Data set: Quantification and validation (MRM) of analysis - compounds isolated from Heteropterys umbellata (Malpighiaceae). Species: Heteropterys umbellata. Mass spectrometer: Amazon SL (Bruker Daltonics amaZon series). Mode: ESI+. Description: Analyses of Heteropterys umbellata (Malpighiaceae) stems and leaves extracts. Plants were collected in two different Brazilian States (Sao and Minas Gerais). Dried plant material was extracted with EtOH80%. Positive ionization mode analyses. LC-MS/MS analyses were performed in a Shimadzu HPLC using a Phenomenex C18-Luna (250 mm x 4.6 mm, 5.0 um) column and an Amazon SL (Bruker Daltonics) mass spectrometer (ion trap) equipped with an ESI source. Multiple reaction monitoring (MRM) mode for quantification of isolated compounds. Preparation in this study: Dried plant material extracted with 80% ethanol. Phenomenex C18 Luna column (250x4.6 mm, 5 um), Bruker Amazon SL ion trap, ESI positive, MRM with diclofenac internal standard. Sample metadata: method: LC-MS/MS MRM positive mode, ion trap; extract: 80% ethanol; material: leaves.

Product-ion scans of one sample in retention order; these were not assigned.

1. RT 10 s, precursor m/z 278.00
-----
277.98 [100]
278.25 [46]
275.86 [26]
-----

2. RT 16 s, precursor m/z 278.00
-----
277.95 [100]
278.27 [86]
276.19 [16]
-----

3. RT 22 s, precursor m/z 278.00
-----
277.95 [100]
278.31 [27]
276.19 [8]
-----

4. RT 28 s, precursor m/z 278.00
-----
277.95 [100]
277.08 [62]
276.85 [32]
277.40 [8]
278.18 [6]
276.55 [2]
-----

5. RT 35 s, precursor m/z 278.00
-----
277.06 [100]
277.98 [88]
276.85 [53]
278.17 [21]
277.40 [14]
276.55 [3]
-----

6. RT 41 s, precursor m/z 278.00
-----
277.98 [100]
276.12 [27]
278.26 [17]
-----

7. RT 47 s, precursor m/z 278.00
-----
277.99 [100]
276.12 [23]
278.26 [14]
-----

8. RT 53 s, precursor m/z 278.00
-----
277.95 [100]
276.00 [17]
278.14 [6]
-----

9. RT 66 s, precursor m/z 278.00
-----
278.00 [100]
276.65 [40]
276.84 [6]
-----

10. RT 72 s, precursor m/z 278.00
-----
277.97 [100]
276.89 [15]
277.21 [12]
276.66 [8]
278.36 [5]
-----

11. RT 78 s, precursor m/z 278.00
-----
277.95 [100]
277.17 [19]
276.89 [14]
278.36 [5]
-----

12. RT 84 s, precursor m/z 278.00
-----
277.93 [100]
277.10 [42]
278.12 [6]
-----

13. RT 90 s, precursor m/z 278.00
-----
277.95 [100]
276.04 [24]
-----

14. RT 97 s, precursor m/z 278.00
-----
277.95 [100]
276.04 [36]
-----

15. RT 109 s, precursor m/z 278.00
-----
277.95 [100]
277.05 [35]
277.61 [26]
-----

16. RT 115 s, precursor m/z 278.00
-----
277.97 [100]
277.05 [40]
277.33 [5]
-----

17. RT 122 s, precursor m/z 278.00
-----
277.94 [100]
277.31 [15]
276.87 [9]
277.10 [7]
-----

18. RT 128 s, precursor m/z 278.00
-----
277.96 [100]
275.94 [19]
-----

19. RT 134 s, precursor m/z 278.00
-----
277.98 [100]
275.94 [12]
-----

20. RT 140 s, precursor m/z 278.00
-----
277.97 [100]
276.00 [35]
278.22 [5]
-----

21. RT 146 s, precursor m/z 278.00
-----
277.96 [100]
275.99 [50]
278.18 [5]
-----

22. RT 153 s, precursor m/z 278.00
-----
277.97 [100]
275.99 [24]
-----

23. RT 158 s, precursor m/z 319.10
-----
316.96 [100]
318.97 [5]
-----

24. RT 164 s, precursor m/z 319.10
-----
316.99 [100]
318.99 [74]
317.13 [5]
-----

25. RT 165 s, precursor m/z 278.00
-----
275.95 [100]
277.96 [99]
276.28 [9]
-----

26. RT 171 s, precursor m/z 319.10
-----
317.01 [100]
318.99 [90]
-----

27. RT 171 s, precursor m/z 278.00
-----
275.95 [100]
277.96 [78]
276.29 [6]
-----

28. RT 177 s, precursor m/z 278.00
-----
277.95 [100]
275.96 [97]
278.10 [16]
-----

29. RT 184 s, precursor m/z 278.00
-----
277.93 [100]
275.96 [8]
278.17 [7]
-----

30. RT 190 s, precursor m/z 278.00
-----
277.92 [100]
278.11 [24]
275.96 [19]
278.34 [4]
276.39 [2]
-----

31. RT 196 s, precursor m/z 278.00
-----
277.91 [100]
278.10 [40]
276.08 [25]
278.34 [5]
276.40 [2]
-----

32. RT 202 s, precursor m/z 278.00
-----
277.96 [100]
276.11 [21]
-----

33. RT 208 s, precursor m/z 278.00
-----
277.95 [100]
276.06 [4]
-----

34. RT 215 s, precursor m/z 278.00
-----
277.95 [100]
276.07 [6]
-----

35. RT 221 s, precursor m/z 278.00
-----
277.92 [100]
276.08 [1]
-----

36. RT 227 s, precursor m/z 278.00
-----
277.90 [100]
276.00 [14]
278.10 [8]
-----

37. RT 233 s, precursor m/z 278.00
-----
277.92 [100]
276.00 [22]
278.11 [15]
278.26 [9]
-----

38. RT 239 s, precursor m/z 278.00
-----
277.93 [100]
278.20 [51]
275.81 [46]
276.15 [44]
-----

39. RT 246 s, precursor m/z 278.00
-----
278.04 [100]
276.16 [94]
275.81 [52]
278.23 [24]
-----

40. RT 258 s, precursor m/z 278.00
-----
277.98 [100]
276.02 [48]
-----

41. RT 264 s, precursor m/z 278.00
-----
278.02 [100]
276.06 [34]
277.65 [17]
278.09 [10]
-----

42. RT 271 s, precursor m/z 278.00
-----
278.03 [100]
278.34 [30]
276.06 [19]
277.64 [12]
-----

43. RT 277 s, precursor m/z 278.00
-----
277.98 [100]
278.34 [21]
276.03 [20]
277.64 [2]
-----

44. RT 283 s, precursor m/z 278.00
-----
277.93 [100]
276.02 [23]
-----

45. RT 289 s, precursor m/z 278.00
-----
277.93 [100]
276.06 [45]
-----

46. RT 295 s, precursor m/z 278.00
-----
277.94 [100]
276.09 [46]
278.22 [2]
-----

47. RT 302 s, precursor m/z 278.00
-----
277.95 [100]
276.09 [29]
278.19 [3]
-----

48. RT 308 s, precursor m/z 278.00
-----
277.93 [100]
276.05 [74]
276.18 [13]
-----

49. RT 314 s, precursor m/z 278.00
-----
277.95 [100]
276.04 [61]
276.18 [20]
-----

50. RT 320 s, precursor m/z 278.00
-----
278.00 [100]
277.11 [36]
276.78 [3]
-----

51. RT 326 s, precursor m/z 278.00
-----
277.99 [100]
276.00 [15]
274.79 [1]
-----

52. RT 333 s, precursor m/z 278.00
-----
277.98 [100]
275.99 [52]
278.22 [29]
274.79 [4]
-----

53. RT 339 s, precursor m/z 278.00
-----
277.95 [100]
278.22 [14]
275.96 [3]
-----

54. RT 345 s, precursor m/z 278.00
-----
277.99 [100]
276.04 [19]
278.23 [11]
273.02 [9]
275.42 [2]
-----

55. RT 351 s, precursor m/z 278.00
-----
278.00 [100]
276.03 [18]
278.23 [9]
273.02 [8]
275.42 [2]
-----

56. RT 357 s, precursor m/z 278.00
-----
277.98 [100]
275.90 [3]
-----

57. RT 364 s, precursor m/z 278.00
-----
277.99 [100]
277.07 [41]
278.25 [8]
-----

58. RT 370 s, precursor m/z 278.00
-----
277.93 [100]
278.10 [44]
277.02 [18]
276.78 [11]
-----

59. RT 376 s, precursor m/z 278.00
-----
277.93 [100]
278.10 [50]
277.09 [14]
276.78 [9]
277.21 [7]
-----

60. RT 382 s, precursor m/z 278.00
-----
277.99 [100]
277.14 [20]
278.17 [6]
276.85 [5]
278.33 [3]
-----

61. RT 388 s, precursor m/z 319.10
-----
317.99 [100]
318.74 [12]
-----

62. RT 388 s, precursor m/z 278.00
-----
277.97 [100]
277.08 [18]
278.31 [17]
276.85 [5]
-----

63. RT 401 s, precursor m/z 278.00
-----
278.02 [100]
276.04 [44]
278.15 [11]
276.29 [6]
-----

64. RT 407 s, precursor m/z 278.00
-----
277.99 [100]
276.03 [37]
278.18 [35]
276.28 [9]
-----

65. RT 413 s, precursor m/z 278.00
-----
277.93 [100]
278.18 [96]
276.02 [54]
-----

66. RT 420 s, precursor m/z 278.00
-----
277.98 [100]
276.03 [52]
278.17 [19]
276.17 [13]
-----

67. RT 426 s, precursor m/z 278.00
-----
278.01 [100]
278.15 [20]
276.18 [4]
-----

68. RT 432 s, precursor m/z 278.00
-----
277.96 [100]
278.14 [22]
275.87 [17]
276.19 [14]
277.62 [9]
-----

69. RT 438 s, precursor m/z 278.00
-----
277.94 [100]
275.87 [21]
276.19 [18]
278.13 [7]
-----

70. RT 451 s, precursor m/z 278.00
-----
277.89 [100]
278.07 [56]
276.10 [19]
-----

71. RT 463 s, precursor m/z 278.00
-----
277.99 [100]
276.97 [59]
278.09 [13]
277.25 [12]
-----

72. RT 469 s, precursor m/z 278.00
-----
277.98 [100]
278.10 [14]
276.24 [9]
-----

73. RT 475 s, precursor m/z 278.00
-----
277.95 [100]
276.24 [7]
278.10 [3]
-----

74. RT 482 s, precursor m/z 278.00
-----
277.96 [100]
276.98 [92]
277.19 [18]
278.19 [11]
-----

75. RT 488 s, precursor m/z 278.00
-----
277.99 [100]
277.20 [48]
276.97 [45]
278.21 [7]
-----

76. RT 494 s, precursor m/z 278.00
-----
277.99 [100]
277.16 [54]
278.13 [14]
-----

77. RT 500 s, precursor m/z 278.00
-----
278.02 [100]
277.12 [70]
278.14 [21]
-----

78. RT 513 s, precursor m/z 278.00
-----
277.96 [100]
277.13 [47]
276.81 [11]
276.52 [9]
278.37 [6]
-----

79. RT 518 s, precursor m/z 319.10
-----
318.95 [100]
319.20 [42]
316.97 [16]
319.42 [2]
-----

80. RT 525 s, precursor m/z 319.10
-----
318.96 [100]
319.18 [34]
318.20 [14]
319.40 [3]
-----

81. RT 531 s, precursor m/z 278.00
-----
278.01 [100]
278.28 [41]
276.04 [23]
-----

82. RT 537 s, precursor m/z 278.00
-----
278.00 [100]
277.08 [70]
278.30 [19]
-----

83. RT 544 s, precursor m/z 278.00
-----
277.98 [100]
276.18 [2]
-----

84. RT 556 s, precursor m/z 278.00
-----
277.99 [100]
275.94 [85]
276.15 [37]
-----

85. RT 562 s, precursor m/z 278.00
-----
277.98 [100]
275.98 [38]
-----

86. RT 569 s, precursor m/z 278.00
-----
277.93 [100]
275.86 [22]
276.34 [6]
276.05 [6]
-----

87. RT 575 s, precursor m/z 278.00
-----
277.91 [100]
275.87 [35]
276.12 [8]
276.35 [7]
-----

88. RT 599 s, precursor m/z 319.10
-----
319.11 [100]
317.97 [32]
319.31 [14]
-----

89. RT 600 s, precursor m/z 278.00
-----
277.98 [100]
278.22 [23]
276.17 [3]
-----

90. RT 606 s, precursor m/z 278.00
-----
278.11 [100]
278.21 [19]
276.17 [4]
-----

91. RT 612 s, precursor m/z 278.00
-----
278.05 [100]
277.00 [61]
278.21 [10]
-----

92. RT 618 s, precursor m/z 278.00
-----
277.97 [100]
276.05 [15]
278.27 [3]
-----

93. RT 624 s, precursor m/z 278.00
-----
277.95 [100]
276.05 [26]
-----

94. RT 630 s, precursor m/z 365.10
-----
364.79 [100]
-----

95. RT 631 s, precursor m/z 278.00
-----
277.06 [100]
277.94 [29]
278.40 [15]
277.39 [2]
-----

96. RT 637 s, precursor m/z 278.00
-----
277.05 [100]
277.95 [72]
278.40 [15]
-----

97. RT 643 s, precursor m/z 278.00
-----
278.00 [100]
277.00 [34]
278.13 [8]
277.18 [5]
277.38 [3]
-----

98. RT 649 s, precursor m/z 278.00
-----
278.04 [100]
276.08 [21]
278.19 [13]
-----

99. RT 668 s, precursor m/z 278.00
-----
278.00 [100]
275.99 [9]
278.28 [1]
-----

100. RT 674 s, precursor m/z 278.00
-----
278.01 [100]
277.10 [84]
276.64 [17]
278.26 [2]
-----

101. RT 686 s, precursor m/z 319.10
-----
319.02 [100]
319.23 [6]
317.92 [2]
318.70 [1]
-----

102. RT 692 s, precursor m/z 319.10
-----
319.01 [100]
319.22 [24]
316.96 [9]
-----

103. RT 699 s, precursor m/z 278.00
-----
278.11 [100]
277.89 [61]
176.39 [31]
-----

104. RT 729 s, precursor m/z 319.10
-----
319.07 [100]
319.45 [19]
319.27 [14]
316.91 [7]
-----

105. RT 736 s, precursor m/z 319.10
-----
319.05 [100]
317.96 [7]
319.29 [2]
-----

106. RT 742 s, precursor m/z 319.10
-----
319.04 [100]
319.20 [5]
317.96 [5]
-----

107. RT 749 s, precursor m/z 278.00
-----
278.00 [100]
276.06 [46]
-----

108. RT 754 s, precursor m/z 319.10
-----
319.08 [100]
-----

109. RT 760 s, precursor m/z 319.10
-----
319.06 [100]
316.95 [23]
-----

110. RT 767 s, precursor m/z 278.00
-----
276.08 [100]
277.87 [77]
276.49 [72]
278.19 [64]
-----

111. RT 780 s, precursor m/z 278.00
-----
278.06 [100]
276.12 [69]
-----

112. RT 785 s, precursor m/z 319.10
-----
319.05 [100]
317.14 [52]
-----

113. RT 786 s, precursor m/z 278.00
-----
278.09 [100]
276.06 [81]
-----

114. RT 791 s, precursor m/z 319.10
-----
319.07 [100]
317.13 [31]
-----

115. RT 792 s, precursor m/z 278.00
-----
278.07 [100]
276.07 [58]
-----

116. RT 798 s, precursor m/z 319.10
-----
319.07 [100]
317.11 [13]
-----

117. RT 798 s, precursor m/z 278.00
-----
278.00 [100]
273.84 [79]
276.18 [10]
-----

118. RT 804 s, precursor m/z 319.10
-----
319.01 [100]
319.21 [35]
317.18 [5]
-----
